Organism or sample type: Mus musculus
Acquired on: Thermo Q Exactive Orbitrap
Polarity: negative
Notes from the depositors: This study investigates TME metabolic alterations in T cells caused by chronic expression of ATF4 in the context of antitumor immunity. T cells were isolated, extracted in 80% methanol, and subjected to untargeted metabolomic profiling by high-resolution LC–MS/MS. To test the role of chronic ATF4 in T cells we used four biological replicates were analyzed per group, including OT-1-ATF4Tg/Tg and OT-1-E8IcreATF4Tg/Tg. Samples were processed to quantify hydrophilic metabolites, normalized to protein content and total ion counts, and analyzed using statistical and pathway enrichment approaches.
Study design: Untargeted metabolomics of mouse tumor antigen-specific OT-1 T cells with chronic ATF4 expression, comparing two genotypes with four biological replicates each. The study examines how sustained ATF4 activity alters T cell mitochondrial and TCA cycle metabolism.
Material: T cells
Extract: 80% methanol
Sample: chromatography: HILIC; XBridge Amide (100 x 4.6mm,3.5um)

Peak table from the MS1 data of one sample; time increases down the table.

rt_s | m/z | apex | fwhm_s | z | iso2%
682 | 190.0721 | 7.5e4 | 23 | - | -
682 | 229.0482 | 7.3e4 | 23 | - | -
682 | 119.1713 | 6.7e4 | 8 | - | -
682 | 129.2097 | 6.1e4 | 13 | - | -
682 | 115.9415 | 5.7e4 | 12 | - | -
682 | 129.0326 | 5.4e4 | 55 | - | -
682 | 184.9855 | 5.4e4 | 13 | - | -
682 | 540.0526 | 5.1e4 | 15 | - | -
682 | 382.9557 | 4.7e4 | 8 | - | -
682 | 219.0063 | 4.6e4 | 17 | - | -
682 | 211.0721 | 4.0e4 | 37 | - | -
682 | 297.2432 | 3.6e4 | 27 | - | -
682 | 588.8355 | 3.5e4 | 12 | - | -
682 | 112.0516 | 2.4e4 | 22 | - | -
684 | 310.9343 | 3.8e5 | 17 | - | -
684 | 214.0486 | 2.5e5 | 23 | - | -
684 | 603.0042 | 1.5e5 | 17 | - | -
684 | 408.9115 | 1.2e5 | 15 | - | -
684 | 284.9783 | 1.2e5 | 17 | - | -
684 | 157.0014 | 1.0e5 | 20 | - | -
684 | 230.9233 | 9.2e4 | 17 | - | -
684 | 328.9002 | 8.0e4 | 17 | - | -
684 | 212.9571 | 7.4e4 | 18 | - | -
684 | 312.9325 | 6.9e4 | 15 | - | -
684 | 129.0510 | 6.6e4 | 54 | - | -
684 | 506.8878 | 6.0e4 | 12 | - | -
684 | 194.9466 | 5.8e4 | 23 | - | -
684 | 232.9204 | 5.7e4 | 17 | - | -
684 | 256.9473 | 5.2e4 | 17 | - | -
684 | 172.0017 | 4.5e4 | 23 | - | -
684 | 152.0464 | 3.3e4 | 70 | - | -
684 | 454.8994 | 3.3e4 | 13 | - | -
684 | 319.1300 | 3.1e4 | 22 | - | -
684 | 762.0847 | 2.5e4 | 10 | - | -
685 | 450.9220 | 3.2e5 | 15 | 1 | 31
685 | 88.9363 | 2.5e5 | 18 | - | -
685 | 156.7831 | 2.3e5 | 13 | - | -
685 | 158.9700 | 1.7e5 | 23 | - | -
685 | 143.9704 | 1.4e5 | 20 | - | -
685 | 294.9030 | 1.4e5 | 18 | - | -
